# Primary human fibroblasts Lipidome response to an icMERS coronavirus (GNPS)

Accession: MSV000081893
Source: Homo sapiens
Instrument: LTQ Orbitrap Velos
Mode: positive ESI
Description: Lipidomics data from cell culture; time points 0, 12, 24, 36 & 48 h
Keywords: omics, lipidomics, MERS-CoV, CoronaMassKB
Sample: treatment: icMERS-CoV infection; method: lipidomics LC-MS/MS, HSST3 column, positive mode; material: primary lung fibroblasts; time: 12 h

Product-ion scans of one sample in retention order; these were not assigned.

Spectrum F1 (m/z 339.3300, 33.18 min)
[321.3351, 100%],[303.3300, 20%],[241.2853, 10%],[283.3349, 8%],[213.2507, 8%],[267.2775, 8%],[279.1726, 7%],[269.3183, 7%],[281.3454, 6%],[199.1992, 5%],[251.1933, 5%],[293.3356, 4%],[137.0861, 4%],[181.1681, 4%]

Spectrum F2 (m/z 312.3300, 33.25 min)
[312.3265, 100%],[100.0758, 1%]

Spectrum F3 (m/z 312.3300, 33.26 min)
[294.3175, 100%],[257.1878, 28%],[276.3398, 17%],[252.2604, 15%],[242.1739, 15%],[227.2062, 13%],[253.1302, 12%],[280.1386, 10%],[267.1600, 9%],[241.2872, 9%],[214.2349, 9%],[266.2462, 8%],[102.0953, 7%],[186.0730, 7%]

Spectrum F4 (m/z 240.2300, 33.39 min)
[181.1752, 100%],[223.2071, 34%],[222.2250, 32%],[180.1507, 19%],[136.0490, 5%],[206.0903, 4%],[142.1310, 4%],[169.1231, 3%],[119.1109, 3%],[154.1713, 3%],[198.1440, 2%],[114.0476, 2%],[150.1626, 2%]

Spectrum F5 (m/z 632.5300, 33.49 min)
[520.4825, 100%],[519.4969, 47%],[477.4821, 9%],[478.4806, 8%],[518.4957, 5%],[614.4738, 5%],[476.4709, 5%],[617.6077, 4%],[364.3718, 2%],[560.6025, 2%],[365.3597, 2%]

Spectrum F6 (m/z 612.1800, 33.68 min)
[357.0677, 100%],[355.0701, 67%],[285.0098, 45%],[356.0707, 41%],[149.0451, 35%],[221.0842, 34%],[287.0068, 33%],[239.0947, 27%],[299.0623, 25%],[301.0590, 20%],[286.0100, 18%],[402.9828, 18%],[223.0804, 15%],[281.0514, 14%]

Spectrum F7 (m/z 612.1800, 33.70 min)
[357.0986, 100%],[355.1277, 53%],[356.1152, 36%],[595.4387, 11%],[579.1651, 11%],[594.5917, 10%],[593.5950, 7%],[283.1579, 6%],[373.2530, 5%],[221.2181, 4%],[281.1028, 3%],[223.1541, 3%],[371.0972, 3%],[282.1847, 3%]

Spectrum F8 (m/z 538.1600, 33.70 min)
[301.0591, 100%],[417.0347, 92%],[299.0618, 87%],[104.1072, 77%],[283.0485, 57%],[149.0450, 56%],[281.0514, 45%],[300.0625, 39%],[505.1060, 24%],[282.0516, 23%],[167.0556, 21%],[361.0261, 20%],[346.9742, 15%],[151.0415, 15%]

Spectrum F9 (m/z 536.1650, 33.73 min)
[299.0621, 100%],[281.0514, 58%],[149.0450, 47%],[415.0370, 45%],[344.9767, 21%],[359.0289, 16%],[167.0556, 16%],[223.0636, 10%],[221.0844, 10%],[341.0180, 7%],[239.0949, 7%],[326.9661, 4%],[225.0432, 4%],[503.1072, 3%]

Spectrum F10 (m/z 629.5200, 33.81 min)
[629.5224, 100%],[517.3976, 39%],[431.3369, 24%],[475.3994, 11%],[543.4619, 9%],[461.3347, 3%],[487.3987, 3%],[363.2747, 2%],[614.4999, 2%],[557.4767, 2%],[500.4081, 1%],[140.1069, 1%],[555.4578, 1%],[364.2827, 1%]

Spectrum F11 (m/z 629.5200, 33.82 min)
[517.4862, 100%],[431.4211, 19%],[543.5440, 19%],[487.5093, 8%],[475.4865, 7%],[518.5146, 7%],[461.4173, 5%],[611.5092, 4%],[599.6583, 3%],[364.3983, 2%],[612.5609, 2%]

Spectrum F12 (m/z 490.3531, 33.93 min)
[473.3889, 100%],[472.7137, 22%],[455.3392, 18%],[329.1896, 17%],[151.1186, 10%],[471.9297, 5%],[432.4408, 3%],[434.3736, 3%],[454.5106, 3%],[431.4680, 3%],[378.3076, 2%]

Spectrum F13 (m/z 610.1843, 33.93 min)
[355.0704, 100%],[285.0099, 28%],[221.0845, 25%],[299.0621, 23%],[239.0950, 18%],[149.0450, 16%],[281.0515, 12%],[400.9852, 10%],[415.0368, 10%],[418.9961, 7%],[344.9767, 5%],[167.0557, 5%],[266.9989, 3%],[225.0429, 3%]

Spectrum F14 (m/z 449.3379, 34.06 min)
[431.4826, 100%],[389.4545, 20%],[413.4058, 11%],[432.3535, 11%],[391.4340, 10%],[393.3250, 9%],[123.1044, 7%],[403.2766, 7%],[433.1575, 6%],[361.1791, 5%],[221.1192, 4%],[419.4866, 3%],[151.1416, 3%],[441.0629, 3%]

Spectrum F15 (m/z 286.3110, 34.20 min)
[268.2552, 100%],[269.1212, 70%],[177.0847, 35%],[226.2292, 16%],[240.2338, 7%],[227.1005, 6%],[244.1306, 6%],[269.9574, 5%],[188.2302, 4%],[128.9926, 4%],[250.2878, 4%],[212.2254, 3%],[166.1304, 3%],[170.0862, 3%]

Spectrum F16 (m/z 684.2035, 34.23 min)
[359.0288, 100%],[355.0701, 48%],[341.0180, 40%],[225.0430, 28%],[149.0450, 27%],[221.0843, 26%],[429.0889, 25%],[285.0098, 21%],[239.0951, 19%],[299.0621, 14%],[281.0517, 10%],[400.9852, 9%],[167.0551, 7%],[418.9961, 6%]

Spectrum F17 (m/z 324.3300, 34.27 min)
[307.3211, 100%],[289.3310, 41%],[240.2004, 37%],[306.2518, 36%],[212.1943, 21%],[226.2384, 19%],[268.2960, 17%],[254.3152, 17%],[288.2944, 14%],[184.2301, 13%],[198.1935, 10%],[296.3110, 9%],[180.1847, 8%],[283.1470, 7%]

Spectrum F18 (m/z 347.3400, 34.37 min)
[329.3573, 100%],[149.0502, 78%],[175.0406, 52%],[203.1439, 51%],[135.1242, 49%],[245.2632, 17%],[189.2171, 17%],[151.0571, 15%],[207.1747, 13%],[330.2927, 12%],[123.0757, 11%],[217.2264, 11%],[111.1214, 11%],[233.1543, 9%]

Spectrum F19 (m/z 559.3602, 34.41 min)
[503.4373, 100%],[541.3242, 47%],[542.5235, 27%],[502.4094, 14%],[527.4193, 13%],[501.3972, 13%],[447.3138, 8%],[499.3799, 8%],[531.5303, 6%],[471.2343, 6%],[524.4761, 5%],[485.4087, 5%],[427.3791, 5%],[543.5991, 4%]

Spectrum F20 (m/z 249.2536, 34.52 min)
[132.1400, 100%],[118.1425, 25%],[231.2023, 11%]

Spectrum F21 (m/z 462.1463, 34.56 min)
[445.1840, 100%],[443.4224, 17%],[427.3803, 3%],[445.9244, 3%],[392.3888, 2%]

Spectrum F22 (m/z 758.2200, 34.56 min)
[184.0735, 100%],[299.0619, 28%],[359.0289, 19%],[281.0513, 17%],[415.0368, 16%],[355.0704, 15%],[149.0450, 14%],[429.0893, 10%],[221.0844, 9%],[341.0180, 9%],[225.0431, 8%],[239.0948, 7%],[167.0555, 4%],[503.1081, 4%]

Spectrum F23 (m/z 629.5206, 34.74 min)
[629.5229, 100%],[517.3980, 36%],[431.3374, 18%],[475.3998, 8%],[543.4623, 7%],[487.3997, 3%],[461.3348, 3%],[614.5002, 2%],[363.2748, 2%],[557.4779, 1%],[500.4059, 1%]

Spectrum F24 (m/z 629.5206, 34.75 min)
[517.4658, 100%],[431.4135, 21%],[543.5553, 15%],[487.4753, 8%],[475.4859, 6%],[461.4206, 5%],[518.1147, 5%],[364.3614, 3%]

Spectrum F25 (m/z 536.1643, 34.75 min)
[299.0621, 100%],[281.0514, 55%],[149.0450, 48%],[415.0370, 43%],[344.9766, 20%],[359.0289, 16%],[167.0556, 15%],[221.0845, 10%],[223.0636, 9%],[341.0181, 8%],[239.0950, 6%],[326.9661, 4%],[225.0432, 3%],[503.1095, 3%]

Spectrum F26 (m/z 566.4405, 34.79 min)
[548.4883, 100%],[549.5171, 72%],[369.3376, 56%],[531.5067, 29%],[511.2671, 27%],[508.5357, 19%],[506.3848, 16%],[507.4678, 16%],[311.2975, 12%],[481.3148, 12%],[479.2943, 11%],[534.5408, 9%],[532.6100, 8%],[489.5829, 7%]

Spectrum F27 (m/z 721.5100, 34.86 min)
[184.0734, 100%],[185.0763, 11%],[571.3964, 6%],[693.0267, 5%],[133.1733, 5%],[599.0994, 4%],[462.3377, 4%],[678.2174, 4%],[361.6808, 3%],[229.9436, 3%],[303.8831, 3%],[598.0626, 3%],[264.8291, 3%],[319.0242, 3%]

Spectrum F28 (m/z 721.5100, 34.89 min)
[571.5021, 100%],[703.7798, 80%],[661.6385, 61%],[184.2102, 31%],[703.0641, 30%],[689.4198, 28%],[685.7004, 28%],[704.8070, 28%],[606.6394, 27%],[647.5557, 25%],[591.5896, 18%],[691.0443, 17%],[663.5784, 17%],[623.2037, 17%]

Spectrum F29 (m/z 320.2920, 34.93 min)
[303.2053, 100%],[302.2768, 56%],[301.2249, 21%],[123.1087, 19%],[111.0986, 19%],[263.2358, 19%],[109.1271, 18%],[239.1758, 14%],[152.1527, 13%],[207.1146, 13%],[262.2233, 12%],[193.2044, 12%],[151.1366, 11%],[221.2281, 11%]

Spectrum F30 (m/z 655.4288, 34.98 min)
[599.4703, 100%],[637.4556, 92%],[638.5203, 59%],[597.5360, 28%],[595.4719, 25%],[581.4114, 20%],[594.3846, 17%],[483.4112, 16%],[611.4882, 15%],[479.4866, 14%],[465.3530, 14%],[473.7555, 13%],[543.4546, 13%],[610.7469, 12%]

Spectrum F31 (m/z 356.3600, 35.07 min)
[338.3248, 100%],[339.2307, 53%],[268.0544, 16%],[300.3338, 16%],[269.0493, 13%],[310.2656, 10%],[297.2291, 9%],[267.0610, 8%],[184.2075, 8%],[326.3913, 8%],[295.2610, 8%],[226.2197, 7%],[321.1644, 6%],[272.2635, 6%]

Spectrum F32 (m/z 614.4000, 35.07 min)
[91.0544, 100%],[129.0547, 27%],[357.0674, 24%],[475.3994, 17%],[111.0443, 16%],[385.2954, 16%],[359.0656, 14%],[358.0687, 12%],[105.0337, 12%],[133.0860, 8%],[239.2373, 8%],[356.0701, 5%],[355.0692, 5%],[227.2004, 5%]

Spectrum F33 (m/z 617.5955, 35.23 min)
[599.6331, 100%],[600.5620, 96%],[227.1860, 84%],[255.2978, 71%],[320.3116, 58%],[557.2703, 41%],[609.1863, 28%],[573.2902, 24%],[485.5793, 21%],[559.6274, 21%],[585.5134, 19%],[517.6161, 18%],[283.2036, 17%],[581.4851, 15%]

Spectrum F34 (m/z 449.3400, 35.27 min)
[431.4223, 100%],[432.3419, 17%],[389.3058, 16%],[419.5020, 13%],[433.1862, 11%],[391.4247, 11%],[413.4368, 10%],[123.1260, 10%],[403.4535, 7%],[317.3867, 6%],[393.3348, 5%],[421.5058, 4%],[361.4458, 4%],[390.3720, 4%]

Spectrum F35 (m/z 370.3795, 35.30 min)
[355.0524, 100%],[353.3518, 38%],[259.1375, 35%],[241.0526, 10%],[146.9841, 7%],[129.0097, 6%],[315.3139, 5%],[336.4107, 4%],[245.2303, 3%],[311.3297, 3%],[203.1814, 3%],[124.1309, 3%],[273.2912, 2%],[283.1448, 2%]

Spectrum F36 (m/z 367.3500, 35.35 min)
[349.3609, 100%],[331.3723, 29%],[137.1059, 13%],[123.0906, 11%],[191.1729, 11%],[149.1542, 8%],[309.3646, 8%],[350.3436, 7%],[311.3287, 6%],[125.1061, 6%],[307.2703, 6%],[181.1747, 5%],[153.1226, 5%],[165.1189, 5%]

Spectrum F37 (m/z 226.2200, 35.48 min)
[167.1312, 100%],[208.1464, 34%],[166.0785, 28%],[86.1035, 20%],[209.1854, 16%],[168.0901, 7%],[155.1413, 6%],[122.1442, 6%],[123.0901, 4%],[192.2304, 4%],[111.1026, 3%],[154.0970, 3%],[180.2294, 2%]

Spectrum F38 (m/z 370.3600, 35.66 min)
[352.3742, 100%],[314.3547, 22%],[353.3256, 11%],[325.4043, 7%],[334.3619, 5%],[328.1698, 2%],[340.4226, 2%]

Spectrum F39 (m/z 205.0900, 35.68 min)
[187.1678, 100%],[187.9885, 40%],[164.0150, 27%],[177.2088, 23%],[146.8436, 11%],[161.1494, 9%],[84.1169, 7%],[52.0354, 6%],[145.0394, 5%],[178.0421, 5%],[127.8606, 4%]

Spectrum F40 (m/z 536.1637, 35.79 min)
[299.0620, 100%],[281.0514, 54%],[149.0450, 49%],[415.0367, 45%],[344.9767, 21%],[167.0555, 17%],[359.0289, 16%],[223.0636, 11%],[221.0843, 10%],[341.0180, 7%],[239.0949, 6%],[326.9655, 3%],[225.0431, 3%],[503.1074, 3%]

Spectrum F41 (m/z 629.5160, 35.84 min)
[629.5220, 100%],[517.3975, 40%],[431.3368, 26%],[475.3994, 11%],[543.4619, 8%],[461.3347, 3%],[487.3989, 3%],[363.2736, 2%],[614.4972, 2%],[557.4766, 2%],[500.4073, 1%],[364.2822, 1%],[388.2827, 1%],[140.1072, 1%]

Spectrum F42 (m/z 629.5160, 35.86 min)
[517.4465, 100%],[431.3168, 18%],[543.5121, 13%],[487.5091, 8%],[475.4220, 6%],[364.3469, 4%],[611.5941, 4%],[461.3541, 4%],[612.5366, 4%],[573.5200, 2%]

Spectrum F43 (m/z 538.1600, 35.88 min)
[301.0591, 100%],[299.0619, 84%],[149.0450, 80%],[417.0349, 61%],[283.0485, 53%],[281.0515, 45%],[300.0625, 39%],[346.9745, 36%],[167.0554, 28%],[151.0418, 22%],[282.0519, 20%],[361.0264, 19%],[344.9767, 12%],[345.9764, 11%]

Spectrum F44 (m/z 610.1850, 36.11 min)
[355.0704, 100%],[285.0099, 37%],[221.0845, 28%],[299.0620, 25%],[149.0450, 19%],[239.0951, 19%],[281.0514, 14%],[400.9850, 11%],[415.0370, 10%],[418.9957, 8%],[344.9767, 6%],[167.0556, 6%],[266.9991, 4%],[225.0431, 3%]

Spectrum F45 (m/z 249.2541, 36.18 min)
[132.1046, 100%],[118.1392, 26%],[231.1582, 12%],[179.1583, 4%]

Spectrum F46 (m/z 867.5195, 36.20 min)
[782.7386, 100%],[385.2970, 79%],[849.6952, 58%],[695.6194, 30%],[769.7198, 11%],[809.8352, 10%],[831.6451, 9%],[807.5776, 9%],[505.4241, 8%],[775.5603, 8%],[311.2013, 8%],[682.7590, 8%],[848.7236, 7%],[850.6042, 7%]

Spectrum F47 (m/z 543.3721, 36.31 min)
[525.5743, 100%],[526.4853, 60%],[508.4507, 31%],[487.4145, 28%],[483.4172, 23%],[524.6909, 18%],[507.5056, 16%],[485.4529, 15%],[527.2687, 14%],[502.3679, 14%],[480.3798, 13%],[411.3288, 13%],[357.3278, 11%],[458.3625, 11%]

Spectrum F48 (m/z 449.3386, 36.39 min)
[431.4275, 100%],[419.5001, 22%],[432.3710, 10%],[391.2112, 10%],[389.4673, 8%],[433.2206, 6%],[361.3387, 6%],[323.3948, 5%],[417.4434, 5%],[405.4796, 5%],[393.4816, 4%],[151.1311, 4%],[123.1373, 4%],[375.3180, 4%]

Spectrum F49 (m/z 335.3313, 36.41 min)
[317.3294, 100%],[167.0963, 33%],[191.2244, 28%],[123.0902, 13%],[149.1289, 10%],[233.2267, 10%],[97.1278, 9%],[277.3374, 9%],[109.0892, 9%],[177.2236, 9%],[205.2326, 6%],[209.1176, 6%],[111.1301, 6%],[137.1047, 5%]

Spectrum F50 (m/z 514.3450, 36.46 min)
[458.3286, 100%],[402.2306, 15%],[497.3918, 8%],[496.4715, 3%]

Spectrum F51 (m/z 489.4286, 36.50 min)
[471.4577, 100%],[472.3142, 34%],[431.3535, 21%],[401.0557, 16%],[453.4972, 13%],[429.4774, 13%],[433.3406, 13%],[328.2901, 12%],[445.3796, 11%],[327.3693, 10%],[481.1197, 9%],[443.4625, 8%],[357.2852, 7%],[447.4142, 6%]

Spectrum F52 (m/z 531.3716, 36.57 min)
[513.5580, 100%],[475.4137, 37%],[471.5296, 29%],[473.4702, 23%],[457.5303, 20%],[399.3977, 20%],[514.4722, 19%],[495.4906, 17%],[489.3680, 14%],[486.4805, 14%],[221.1474, 13%],[474.4329, 11%],[496.4742, 9%],[487.4313, 9%]

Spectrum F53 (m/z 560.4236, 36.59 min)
[542.4642, 100%],[543.3798, 61%],[473.3803, 44%],[541.4746, 31%],[502.4944, 24%],[500.5048, 18%],[475.3720, 14%],[525.4753, 13%],[514.5491, 13%],[501.4335, 11%],[504.4373, 11%],[516.4666, 10%],[476.3510, 9%],[528.4425, 8%]

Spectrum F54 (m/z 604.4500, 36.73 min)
[586.4258, 100%],[132.1573, 89%],[587.5368, 85%],[544.3735, 33%],[546.4201, 28%],[519.2142, 23%],[545.2144, 20%],[560.5474, 20%],[568.5208, 16%],[569.4169, 13%],[473.4134, 12%],[499.3359, 12%],[542.5956, 12%],[530.4092, 12%]

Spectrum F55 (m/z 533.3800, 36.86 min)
[474.4420, 100%],[515.5247, 64%],[473.5210, 38%],[475.5388, 18%],[516.3913, 17%],[501.5398, 13%],[497.5104, 11%],[514.6286, 7%],[403.3291, 6%],[445.4960, 5%],[417.3760, 4%],[457.4500, 4%],[459.4660, 4%],[498.3670, 4%]

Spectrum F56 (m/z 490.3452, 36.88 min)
[473.4671, 100%],[433.4568, 18%],[474.4632, 17%],[455.5281, 11%],[431.3290, 11%],[239.2432, 8%],[385.4042, 5%],[403.0603, 5%],[177.1230, 4%],[435.4168, 4%],[406.0900, 4%],[459.5374, 4%],[417.4515, 4%],[443.5302, 4%]

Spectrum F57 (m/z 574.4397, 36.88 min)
[102.1279, 100%],[227.2003, 13%],[255.2317, 13%],[361.1938, 4%],[256.2352, 4%],[283.2632, 4%],[228.2039, 4%],[199.1692, 3%],[102.0920, 3%],[284.2673, 2%]

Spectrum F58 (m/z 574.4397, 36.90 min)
[556.4958, 100%],[516.4614, 79%],[473.3439, 50%],[557.4040, 40%],[515.5195, 38%],[517.5970, 37%],[427.4426, 31%],[255.2808, 26%],[555.6753, 26%],[539.4575, 24%],[227.2237, 21%],[565.2542, 17%],[256.2311, 15%],[489.3154, 15%]

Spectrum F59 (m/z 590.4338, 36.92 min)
[573.4742, 100%],[572.4791, 22%],[555.5204, 9%],[530.4139, 7%],[531.4036, 7%],[532.5349, 6%],[516.6183, 5%],[558.5702, 5%],[534.4915, 4%],[505.3322, 4%],[548.5455, 3%],[291.2621, 3%],[554.4670, 3%],[281.2532, 3%]

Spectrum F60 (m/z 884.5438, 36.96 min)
[797.6611, 100%],[867.8062, 42%],[866.7722, 34%],[799.6801, 33%],[324.2754, 22%],[824.9034, 21%],[227.2358, 17%],[798.6831, 15%],[699.7568, 15%],[849.4894, 13%],[555.8330, 12%],[600.2250, 12%],[738.6091, 12%],[856.0481, 12%]
